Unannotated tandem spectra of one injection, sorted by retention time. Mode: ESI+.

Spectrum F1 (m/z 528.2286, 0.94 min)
97.0304;9
115.0369;8
164.1088;5
182.1155;6
200.1264;33
218.1375;15
228.1222;16
246.1325;100
247.1355;9
510.2065;5

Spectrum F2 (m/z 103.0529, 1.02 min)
77.0375;100
87.0226;5
95.0481;14
103.0525;35

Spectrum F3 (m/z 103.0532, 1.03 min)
75.0220;5
77.0373;100
78.0418;7
78.9966;3
81.0310;3
95.0481;19
96.0517;5
103.0538;28

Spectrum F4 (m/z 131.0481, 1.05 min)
77.0371;33
78.0430;7
84.0806;3
86.0030;4
90.9865;3
95.0486;24
102.0447;7
103.0525;100
104.0546;8
105.0434;20

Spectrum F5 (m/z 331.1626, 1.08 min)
103.0535;3
110.0730;3
120.0793;100
121.0835;14
127.0848;4
131.0469;5
149.0602;6
155.0812;6
166.0865;40
167.0884;3

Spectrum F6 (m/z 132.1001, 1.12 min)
77.0378;11
88.0219;6
90.9460;4
90.9776;6
96.0496;5
99.0033;5
102.0465;8
103.0531;100
104.0577;5
105.0424;16

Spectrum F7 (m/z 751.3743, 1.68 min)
189.1255;12
244.1633;20
250.0924;12
298.1625;14
301.1894;17
451.2054;12
481.4535;14
534.1000;12
584.2892;14
751.3713;100

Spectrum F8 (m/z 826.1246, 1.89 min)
188.0707;45
371.0604;5
515.3214;5
551.4152;5
568.2047;5
586.9517;4
622.0292;100
622.1214;5
623.0321;16
748.1519;7

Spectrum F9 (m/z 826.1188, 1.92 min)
159.0863;3
188.0695;60
205.0976;12
280.1181;3
464.2564;3
540.0118;10
622.0287;100
623.0355;25
624.0413;3
657.5823;3

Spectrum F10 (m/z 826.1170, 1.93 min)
146.0571;6
159.0938;5
188.0709;39
205.0959;14
540.0108;3
621.9427;4
622.0307;100
623.0289;10
624.0364;3
688.5261;3

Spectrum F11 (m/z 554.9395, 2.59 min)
86.0957;100
102.0571;27
129.1008;23
132.1006;25
147.0752;24
435.5337;35
528.2719;32
537.2670;25
552.2754;27
552.3056;26

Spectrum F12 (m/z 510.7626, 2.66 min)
146.0586;14
158.0853;15
159.0921;16
183.1485;23
188.0707;100
201.1237;20
205.0954;25
243.1426;18
281.1192;14
314.1833;19

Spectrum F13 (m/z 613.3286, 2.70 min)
86.0953;27
120.0791;100
129.1004;22
169.0985;21
217.1308;21
219.1471;64
227.1022;24
245.1266;21
247.1412;26
315.1669;16

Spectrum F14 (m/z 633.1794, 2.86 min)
85.0272;2
86.0947;3
153.0163;4
303.0864;12
304.0899;4
325.0684;4
331.1000;17
377.0538;5
483.1126;8
633.1803;100

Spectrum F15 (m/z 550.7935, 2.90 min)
136.0725;31
204.1090;19
217.1395;23
230.1138;100
235.1445;48
245.1252;39
337.2277;38
339.1609;20
365.2200;23
425.9231;23

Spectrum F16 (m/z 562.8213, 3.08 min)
84.0410;40
86.0955;47
171.1516;40
227.1026;73
245.1242;30
326.1696;39
342.1799;35
344.1805;100
427.2716;33
455.2654;74

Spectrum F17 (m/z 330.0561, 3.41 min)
127.0440;56
156.0730;73
187.0653;61
198.1835;48
224.9404;65
228.9282;52
268.1796;56
271.0507;48
293.3679;49
311.0770;100

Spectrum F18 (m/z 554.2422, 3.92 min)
115.0881;6
129.1022;7
157.1053;8
211.1525;6
285.1531;6
429.1179;6
457.7889;7
536.2418;10
549.9911;7
554.2475;100

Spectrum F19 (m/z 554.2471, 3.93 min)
152.0536;3
185.0266;2
214.1138;2
430.9208;2
491.3170;4
518.2269;4
536.2299;22
537.2235;2
538.2749;2
554.2446;100

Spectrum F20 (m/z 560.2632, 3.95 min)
194.1184;3
226.0146;3
306.1057;3
391.1576;3
457.9544;3
480.9080;3
510.5939;3
519.4794;3
557.2361;6
560.2626;100

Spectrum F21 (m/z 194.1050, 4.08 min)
79.0530;15
81.0353;8
84.9579;11
93.0722;9
107.0268;9
107.0473;62
108.0542;9
135.0422;100
136.0461;10
140.9518;9

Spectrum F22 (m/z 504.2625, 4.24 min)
224.0595;6
308.6770;7
337.2533;6
390.1637;7
443.2773;6
458.2607;6
469.2567;6
486.2545;17
497.2174;6
504.2621;100

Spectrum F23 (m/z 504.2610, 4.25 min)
102.9671;8
206.9269;9
221.0380;10
324.8712;11
350.9871;12
388.8168;9
468.2468;19
486.2547;40
502.3142;11
504.2626;100

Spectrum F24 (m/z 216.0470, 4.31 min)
128.0601;10
129.0678;11
146.0161;8
171.0248;10
173.0263;13
183.0707;10
188.0496;9
201.0220;63
202.0274;11
216.0461;100

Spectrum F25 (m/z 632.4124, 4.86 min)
337.2505;6
355.2624;100
356.2653;27
373.2736;24
374.2755;6
431.2769;15
447.2415;14
465.2523;28
466.2551;8
483.2632;9

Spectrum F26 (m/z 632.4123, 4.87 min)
355.2628;100
356.2661;31
357.2711;5
373.2734;27
374.2758;5
431.2773;11
447.2411;16
465.2523;27
466.2586;6
483.2618;6

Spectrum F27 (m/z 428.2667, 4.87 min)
199.1472;4
213.1625;4
245.1544;4
319.2430;3
337.2513;3
355.2629;100
356.2659;25
373.2767;5
393.2074;6
411.2193;5

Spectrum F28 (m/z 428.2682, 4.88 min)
147.1156;4
213.1625;4
227.1815;3
245.1546;7
261.1836;4
355.2621;100
356.2658;31
357.2683;4
373.2715;4
411.2185;6

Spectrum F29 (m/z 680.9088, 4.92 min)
355.2627;100
356.2634;19
373.2711;46
374.2751;13
428.7709;12
447.2433;8
465.2486;24
623.3964;6
651.3895;6
651.8912;7

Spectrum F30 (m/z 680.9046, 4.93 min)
355.2631;100
356.2653;46
373.2757;47
419.2617;8
419.7627;8
431.2823;9
465.2501;19
630.0905;10
632.9229;11
642.8738;9

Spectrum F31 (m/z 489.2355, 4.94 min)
80.9479;14
83.0574;13
355.2632;18
429.2309;27
431.2804;35
433.2437;44
447.2371;61
453.2608;44
465.2517;100
489.2369;17

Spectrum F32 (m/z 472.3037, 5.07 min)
130.0505;5
172.0669;7
265.0423;8
290.1793;6
342.9882;6
397.2672;12
431.2407;9
431.2869;15
455.2845;11
472.2989;100

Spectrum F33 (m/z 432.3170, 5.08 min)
76.0399;66
82.0714;72
139.1071;63
158.0802;78
158.9610;100
203.1425;63
215.1869;78
223.1468;64
271.1118;87
339.2619;61

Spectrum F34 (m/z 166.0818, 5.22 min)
84.9588;100
107.0566;6
110.9767;6
120.0519;8
120.0826;22
121.0857;11
124.0874;12
125.9830;6
134.9669;7
150.0890;7

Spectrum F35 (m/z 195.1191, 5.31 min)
84.9585;7
90.0489;7
106.9659;8
107.0488;42
107.0842;6
107.9541;6
108.0528;12
135.0428;100
147.0956;7
195.1213;9

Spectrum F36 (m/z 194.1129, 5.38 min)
97.9891;9
100.0228;10
105.0681;8
106.0651;8
107.0484;25
123.0767;8
135.0424;100
136.0474;7
160.9781;10
171.1927;9

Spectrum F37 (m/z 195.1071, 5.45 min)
91.0514;8
95.0493;10
106.0752;8
107.0483;45
108.0497;12
135.0423;100
137.9822;9
151.0729;8
189.0376;7
192.0511;5

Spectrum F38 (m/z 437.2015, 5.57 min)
90.9751;29
156.0098;24
162.9844;26
246.9605;29
264.8872;26
303.1156;100
369.2533;18
371.1648;24
377.0999;19
381.1021;19

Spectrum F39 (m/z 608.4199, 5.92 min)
339.2669;6
357.2784;100
358.2808;23
359.2850;8
412.2738;5
431.2485;18
449.2585;19
450.2608;5
467.2686;12
468.2695;4

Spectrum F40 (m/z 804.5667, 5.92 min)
357.2789;4
415.2816;100
416.2849;20
433.2923;19
434.2958;3
608.4189;3
608.9193;3

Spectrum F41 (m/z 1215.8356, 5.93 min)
431.2543;4
437.2648;7
449.2585;2
823.5400;100
824.5432;48
825.5464;14
826.5527;3
827.5400;2
829.5569;11
830.5583;3

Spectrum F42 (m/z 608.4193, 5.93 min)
339.2642;5
357.2790;100
358.2812;30
359.2805;4
403.2688;4
431.2437;18
432.2479;6
449.2588;22
450.2584;10
467.2682;12

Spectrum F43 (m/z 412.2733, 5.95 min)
81.0695;5
107.0835;9
121.0985;7
215.1761;8
221.1483;9
229.1950;8
339.2642;7
357.2784;100
358.2802;17
395.2252;10

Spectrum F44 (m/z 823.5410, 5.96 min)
415.2836;23
431.2639;13
437.1961;23
437.2618;25
449.2590;15
467.2689;11
627.3921;32
627.8850;24
628.4030;14
823.5384;100

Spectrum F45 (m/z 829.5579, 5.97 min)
415.2831;13
416.2773;6
437.1936;33
437.2625;100
438.1994;6
438.2703;30
455.2695;7
456.2956;4
627.3907;3
829.5554;3

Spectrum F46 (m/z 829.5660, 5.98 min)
415.2898;4
437.1989;21
437.2635;100
438.1962;3
438.2664;32
439.2713;5
455.2700;3
757.5172;4
827.5477;3
829.5594;10

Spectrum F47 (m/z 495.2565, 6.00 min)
149.0588;9
159.1093;9
219.1326;10
327.1570;10
375.1926;9
393.2117;9
422.2393;18
437.2624;100
438.2717;10
478.2361;9

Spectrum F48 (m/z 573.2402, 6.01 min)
339.2679;8
392.9142;7
411.1177;7
415.2989;7
431.2507;7
432.2597;9
437.2613;100
438.2622;30
506.2492;10
523.1889;6

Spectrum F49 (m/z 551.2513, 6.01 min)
140.0717;10
159.0813;9
172.0533;9
248.0496;9
435.2117;9
437.2665;100
438.2680;24
449.2680;9
467.2694;16
505.2520;14

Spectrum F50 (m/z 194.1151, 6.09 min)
81.0421;8
81.0656;9
90.9769;7
93.0670;7
107.0487;57
108.0508;6
119.0899;8
135.0437;100
152.9626;8
194.1185;25

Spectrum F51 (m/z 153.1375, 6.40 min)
83.0589;5
94.0649;5
96.0799;14
98.0789;6
111.0905;13
125.1087;16
153.1378;100

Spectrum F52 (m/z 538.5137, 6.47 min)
128.9512;4
200.9515;20
207.1620;5
252.2705;15
256.2556;7
264.2688;100
265.2707;38
282.2782;28
327.3069;5
343.2345;5

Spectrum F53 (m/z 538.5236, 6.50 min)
100.1213;6
121.0977;7
123.0830;6
128.9520;11
200.9503;26
239.2379;6
252.2668;11
264.2676;100
265.2706;23
282.2745;13

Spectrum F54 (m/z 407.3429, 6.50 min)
83.0551;6
128.9515;6
149.0625;11
159.0750;8
186.8904;5
226.8751;7
253.1013;6
373.2657;7
405.2745;8
407.3410;100

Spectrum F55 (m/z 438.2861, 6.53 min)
149.1314;27
156.9635;21
162.0662;27
182.0126;22
368.3286;28
368.8060;22
375.2755;23
386.8159;23
416.1654;29
438.2910;100

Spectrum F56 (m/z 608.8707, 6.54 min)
134.0800;11
170.0295;8
200.9504;100
224.8797;9
305.0795;8
329.2064;8
336.9289;12
337.1265;8
460.0533;8
605.3914;10

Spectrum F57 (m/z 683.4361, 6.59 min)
121.1023;11
123.0806;10
158.9646;18
323.1445;10
359.0196;8
405.9113;10
410.3431;10
479.2224;10
499.2765;10
683.4363;100

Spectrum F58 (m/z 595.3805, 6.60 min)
184.8868;23
242.9426;12
252.8778;20
284.1185;11
294.8679;10
320.8597;14
321.8660;10
346.7870;10
525.1981;14
595.3840;100

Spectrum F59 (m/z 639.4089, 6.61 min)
90.9770;18
137.0639;11
232.8911;16
242.8445;10
255.1534;14
299.0248;10
311.3002;14
312.8388;11
404.9109;10
639.4130;100

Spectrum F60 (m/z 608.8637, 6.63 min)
89.0642;11
120.0626;8
158.9624;8
184.8889;13
200.9511;100
226.9470;11
474.3210;8
605.4251;14
606.3935;8
606.5955;9

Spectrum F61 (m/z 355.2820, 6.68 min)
119.0504;25
121.0994;14
133.0677;24
149.1337;11
163.1506;12
182.8938;10
211.1455;17
229.1993;10
305.2561;13
355.2802;100

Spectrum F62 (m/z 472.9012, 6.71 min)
90.9758;18
122.9458;17
131.0861;28
185.8923;29
200.9514;100
201.9409;19
291.8879;31
352.1720;22
453.4128;18
471.3531;29

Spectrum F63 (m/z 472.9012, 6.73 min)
157.0913;37
158.9622;51
168.0518;34
200.9482;100
206.0203;35
213.0514;65
219.9880;29
273.1523;33
344.8091;28
414.2671;35

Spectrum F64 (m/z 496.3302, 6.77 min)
83.0596;18
90.9745;28
124.0480;13
153.0924;12
158.9614;50
226.9492;100
318.1179;12
328.0594;12
379.2278;12
496.3302;55

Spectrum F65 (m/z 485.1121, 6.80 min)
90.9748;33
135.1222;21
226.9459;17
228.2328;38
229.1968;16
401.2983;16
437.2690;19
438.2742;17
467.3568;17
485.1189;100

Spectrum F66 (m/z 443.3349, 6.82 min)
128.9528;11
158.9622;5
249.2073;4
259.0635;5
261.1288;4
262.8576;5
325.2585;4
376.3252;5
398.8251;5
443.3363;100

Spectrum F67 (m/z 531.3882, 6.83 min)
90.9771;10
158.9626;16
184.8878;15
200.9545;16
226.9530;8
229.1453;7
325.8379;8
329.1901;8
346.8831;7
531.3880;100

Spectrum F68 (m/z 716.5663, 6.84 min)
107.0067;12
174.9507;47
184.0709;57
200.9509;42
238.9236;19
264.2700;100
378.9137;23
506.4934;15
519.4971;15
577.5134;14

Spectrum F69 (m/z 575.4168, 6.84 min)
90.9748;18
128.9507;10
185.8859;11
243.1391;11
307.1365;9
347.7867;9
437.2655;13
533.0018;9
573.5010;18
575.4107;100

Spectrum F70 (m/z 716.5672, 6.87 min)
174.9528;21
184.0722;71
200.9521;38
242.9368;21
252.2684;47
264.2677;100
265.2678;23
310.9232;54
378.9070;19
518.4877;31

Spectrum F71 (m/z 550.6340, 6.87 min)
96.0904;5
109.0660;5
182.8902;7
264.2645;13
265.2643;7
366.2376;5
537.5140;6
547.4377;7
548.5156;6
550.6324;100

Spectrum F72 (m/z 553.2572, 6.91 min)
252.2657;10
264.2663;17
265.2707;8
298.3477;7
312.0604;5
357.1477;6
419.1816;11
550.6245;60
551.6293;36
553.2581;100

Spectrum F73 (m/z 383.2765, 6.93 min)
95.0845;8
133.0712;7
147.0841;7
147.1171;6
279.1349;6
310.1683;6
341.1453;6
381.1974;7
381.2715;6
383.2773;100

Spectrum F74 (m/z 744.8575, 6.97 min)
90.9767;17
158.9627;13
200.9505;100
218.9623;6
226.9513;25
336.9286;59
404.9308;7
419.0651;6
472.9025;23
567.1480;8

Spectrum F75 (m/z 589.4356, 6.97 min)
80.8811;11
158.9592;11
182.8982;13
226.9581;13
252.8731;25
320.8640;28
475.2855;11
546.8622;9
587.5639;26
589.4300;100

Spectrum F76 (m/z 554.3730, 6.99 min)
158.9607;32
216.9273;48
252.2769;27
264.2665;47
265.2721;47
282.2764;25
419.1867;25
551.6354;100
552.6342;34
554.3684;90

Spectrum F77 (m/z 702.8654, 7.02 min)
90.9747;13
138.0917;4
158.9627;37
200.9511;5
226.9504;100
227.9544;7
247.0569;4
294.8593;8
362.9283;13
519.8744;4

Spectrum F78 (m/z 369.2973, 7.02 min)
90.9743;10
128.9541;8
182.0180;13
184.8861;48
187.9737;13
203.1824;9
252.8821;8
286.1936;8
367.2120;7
369.2959;100

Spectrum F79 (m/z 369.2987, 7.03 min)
135.0088;10
136.1218;9
168.9899;10
184.8873;53
214.2228;9
266.9997;8
281.0484;9
285.0054;16
325.3278;15
369.3002;100

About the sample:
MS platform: maXis
Strain: Oribacterium sinus F0268
Time: 72 h anaerobic incubation
Medium: fecal culture medium with bile salts
Run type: medium control
Extract: methanol
Method: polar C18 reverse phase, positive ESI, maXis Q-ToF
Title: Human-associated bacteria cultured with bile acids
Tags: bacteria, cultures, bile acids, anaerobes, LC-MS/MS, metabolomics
